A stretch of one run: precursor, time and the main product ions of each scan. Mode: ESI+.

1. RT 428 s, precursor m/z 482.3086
[
165.072, 41
177.110, 84
196.131, 37
232.132, 100
245.064, 34
250.931, 37
255.148, 59
261.086, 37
289.171, 39
306.149, 36
312.260, 59
333.201, 37
337.109, 37
343.055, 46
405.203, 33
421.232, 39
422.247, 33
437.982, 39
457.138, 34
460.047, 36
465.221, 39
471.812, 37
]

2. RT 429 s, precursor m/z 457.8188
[
89.058, 77
107.062, 80
121.100, 73
133.088, 80
141.170, 64
177.094, 80
177.112, 70
197.225, 75
198.234, 100
199.133, 80
216.148, 84
285.286, 66
296.185, 77
298.170, 84
309.191, 66
329.184, 82
329.315, 84
334.179, 68
351.198, 70
437.232, 68
449.312, 82
449.810, 68
]

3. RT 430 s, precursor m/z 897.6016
[
220.066, 71
227.126, 66
265.140, 60
291.199, 91
331.168, 51
441.272, 57
442.658, 71
448.948, 60
510.893, 57
547.366, 51
587.555, 86
594.425, 49
597.273, 63
737.386, 63
746.297, 100
765.548, 57
836.567, 57
850.053, 69
854.582, 66
893.661, 97
894.684, 71
895.573, 69
]

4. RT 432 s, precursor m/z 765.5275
[
134.086, 2
176.138, 2
177.119, 2
184.076, 2
293.242, 2
387.223, 2
422.149, 2
427.163, 2
443.316, 2
456.461, 3
696.959, 2
697.217, 3
701.140, 2
738.598, 2
744.570, 2
745.656, 2
749.413, 2
761.582, 3
762.586, 4
763.462, 2
763.592, 3
765.533, 100
]

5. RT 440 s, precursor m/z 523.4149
[
86.095, 45
89.060, 49
113.133, 57
128.153, 47
129.056, 45
133.090, 100
134.086, 57
177.107, 57
231.162, 51
233.168, 60
241.250, 91
285.278, 77
327.200, 91
328.204, 60
329.267, 96
329.307, 66
444.272, 47
493.094, 60
502.688, 51
520.577, 70
521.343, 47
521.586, 57
]

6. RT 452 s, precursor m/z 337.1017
[
123.961, 4
125.164, 21
222.062, 19
263.175, 16
293.174, 13
312.045, 17
312.813, 10
332.935, 13
337.105, 100
]

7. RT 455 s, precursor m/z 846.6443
[
115.112, 25
117.090, 21
173.154, 26
174.153, 32
175.074, 15
185.090, 15
231.192, 25
250.199, 16
289.234, 14
322.176, 12
348.296, 20
368.395, 13
371.244, 21
425.300, 12
462.723, 16
463.743, 21
505.352, 14
807.999, 27
825.348, 15
829.619, 25
842.237, 14
846.656, 100
]

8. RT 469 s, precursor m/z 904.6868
[
101.095, 24
115.115, 26
116.118, 16
117.092, 24
128.932, 5
173.153, 36
175.127, 17
264.268, 19
266.789, 11
277.170, 18
284.815, 23
289.235, 19
384.738, 24
427.019, 17
450.760, 8
522.604, 14
671.507, 10
738.358, 13
883.577, 13
904.695, 100
]

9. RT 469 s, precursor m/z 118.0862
[
108.517, 32
118.086, 100
]

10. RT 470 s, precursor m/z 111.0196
[
100.007, 100
]

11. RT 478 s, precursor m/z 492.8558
[
115.112, 60
117.089, 96
117.105, 69
173.128, 49
173.152, 100
214.156, 78
229.205, 51
231.192, 53
233.168, 47
234.078, 40
243.054, 47
243.178, 71
249.205, 44
271.146, 53
307.139, 53
309.713, 53
369.268, 36
380.344, 53
389.251, 40
419.224, 51
488.317, 38
]

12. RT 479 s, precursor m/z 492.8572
[
113.055, 25
115.112, 100
117.092, 26
118.090, 28
135.105, 25
173.153, 96
175.127, 33
185.128, 35
194.142, 23
233.180, 31
234.182, 28
242.290, 37
249.205, 26
271.156, 27
271.314, 31
274.172, 24
301.212, 63
367.773, 32
369.268, 28
429.281, 38
443.291, 31
487.323, 24
]

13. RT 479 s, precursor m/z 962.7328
[
115.112, 64
117.073, 19
117.092, 19
118.090, 12
123.027, 13
173.154, 54
174.158, 16
175.133, 16
231.132, 13
250.214, 17
284.812, 16
291.213, 13
307.254, 13
365.289, 13
409.958, 12
449.349, 12
465.289, 14
594.366, 17
729.253, 17
864.683, 13
900.487, 13
962.734, 100
]

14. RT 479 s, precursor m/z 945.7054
[
99.081, 30
115.112, 72
117.091, 25
159.134, 30
173.153, 100
191.166, 20
192.174, 28
231.195, 91
233.182, 24
249.171, 21
249.204, 46
250.206, 26
289.231, 31
289.262, 20
347.294, 26
351.280, 26
365.280, 25
423.332, 23
426.316, 30
521.435, 23
594.366, 24
658.433, 22
]

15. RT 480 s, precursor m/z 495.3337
[
89.062, 19
115.116, 15
123.120, 16
172.999, 11
173.153, 11
173.206, 11
186.129, 16
214.153, 10
231.189, 13
271.294, 9
271.320, 15
272.035, 10
289.150, 13
289.245, 13
372.239, 11
383.836, 11
429.256, 13
443.294, 10
485.364, 12
492.378, 11
495.335, 100
]

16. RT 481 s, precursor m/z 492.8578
[
81.031, 20
115.112, 100
117.092, 20
139.076, 22
173.154, 53
186.118, 27
213.894, 23
214.159, 23
230.055, 19
232.197, 24
235.188, 27
241.138, 24
249.199, 20
272.196, 25
282.825, 23
289.109, 20
307.254, 24
387.265, 23
423.327, 24
475.395, 26
482.888, 32
487.343, 24
]

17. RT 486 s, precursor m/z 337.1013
[
115.964, 18
247.758, 3
276.068, 9
291.217, 10
334.248, 6
337.104, 100
]

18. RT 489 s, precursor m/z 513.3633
[
81.031, 16
99.081, 17
101.079, 18
115.111, 48
117.090, 58
173.154, 62
175.131, 20
214.159, 15
231.197, 30
232.197, 24
233.174, 100
234.783, 17
250.200, 20
255.154, 27
264.197, 30
291.213, 17
329.239, 13
369.284, 15
372.240, 20
450.862, 17
483.848, 14
513.363, 17
]

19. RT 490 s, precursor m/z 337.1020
[
171.103, 6
201.231, 9
255.077, 11
300.130, 5
335.180, 6
337.102, 100
]

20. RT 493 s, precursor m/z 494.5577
[
150.084, 25
177.104, 28
212.887, 5
242.895, 26
268.291, 8
270.314, 18
271.320, 19
273.160, 17
292.938, 25
306.180, 17
337.090, 18
365.135, 14
378.877, 15
400.708, 12
445.789, 25
446.718, 8
475.404, 15
491.981, 15
494.561, 100
]

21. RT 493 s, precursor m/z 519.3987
[
101.093, 62
105.031, 51
115.080, 67
115.112, 45
117.090, 62
173.153, 49
175.127, 100
231.196, 89
233.202, 56
234.179, 47
270.312, 62
296.346, 44
298.346, 82
307.243, 69
330.218, 55
383.270, 56
425.325, 40
429.281, 40
441.347, 45
485.333, 51
487.059, 40
510.910, 71
]

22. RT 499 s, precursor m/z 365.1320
[
185.888, 77
243.128, 100
257.239, 49
347.183, 97
360.901, 26
363.205, 57
]

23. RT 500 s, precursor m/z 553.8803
[
101.097, 9
115.084, 9
115.111, 39
117.096, 13
173.153, 33
174.160, 10
175.133, 11
231.203, 13
307.251, 12
337.090, 10
370.900, 9
371.255, 11
430.293, 10
446.319, 11
486.335, 9
542.401, 9
542.897, 11
550.626, 41
551.397, 9
551.630, 28
551.717, 10
553.885, 100
]

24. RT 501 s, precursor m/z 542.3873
[
81.031, 35
81.051, 20
115.112, 79
116.115, 20
117.090, 100
135.102, 19
172.845, 17
173.114, 26
173.154, 63
175.093, 15
175.132, 72
231.194, 41
232.199, 15
233.172, 19
307.237, 18
311.231, 14
349.256, 20
367.296, 17
407.307, 17
429.283, 15
485.345, 16
503.359, 16
]

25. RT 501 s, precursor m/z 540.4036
[
81.027, 27
115.074, 23
115.111, 84
116.113, 13
117.092, 33
118.097, 13
157.118, 14
159.133, 13
173.155, 100
175.134, 38
231.198, 36
233.174, 35
249.193, 19
250.206, 13
273.200, 13
291.216, 23
307.252, 19
349.258, 17
369.262, 15
371.244, 13
446.319, 15
465.337, 16
]

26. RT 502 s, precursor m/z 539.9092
[
81.031, 14
115.113, 69
116.080, 15
116.976, 12
117.092, 68
118.099, 11
173.154, 100
174.131, 13
175.133, 34
191.166, 19
231.193, 20
233.174, 16
233.200, 17
233.260, 11
234.178, 15
249.202, 12
269.712, 12
290.734, 11
307.244, 15
309.246, 11
407.294, 12
537.577, 14
]

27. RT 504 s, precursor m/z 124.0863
[
124.040, 18
124.088, 100
]

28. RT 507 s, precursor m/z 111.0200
[
97.011, 88
109.018, 100
]

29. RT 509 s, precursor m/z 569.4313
[
87.059, 22
101.096, 25
115.112, 49
117.091, 100
173.154, 81
174.160, 22
175.111, 22
175.137, 41
214.154, 21
215.157, 21
217.175, 26
233.174, 59
243.181, 21
290.242, 22
301.223, 25
330.248, 22
348.684, 22
349.255, 25
367.274, 21
415.941, 22
567.371, 22
567.433, 22
]

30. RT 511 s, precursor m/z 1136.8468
[
115.110, 41
116.109, 22
117.090, 29
118.084, 14
173.138, 15
173.155, 100
174.159, 21
175.128, 20
231.193, 37
291.210, 17
347.291, 29
420.767, 16
514.411, 17
582.383, 20
775.571, 14
895.928, 18
921.169, 15
927.199, 15
1028.555, 16
1059.175, 20
1134.778, 22
1136.861, 49
]

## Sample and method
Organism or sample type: Homo sapiens
Acquired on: maXis
Sample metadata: clinical group: healthy; method: reverse phase C18, positive ESI, Maxis Impact II; material: skin swab, lower back; time: Week 3
Study: Lululemon clothes study
MassIVE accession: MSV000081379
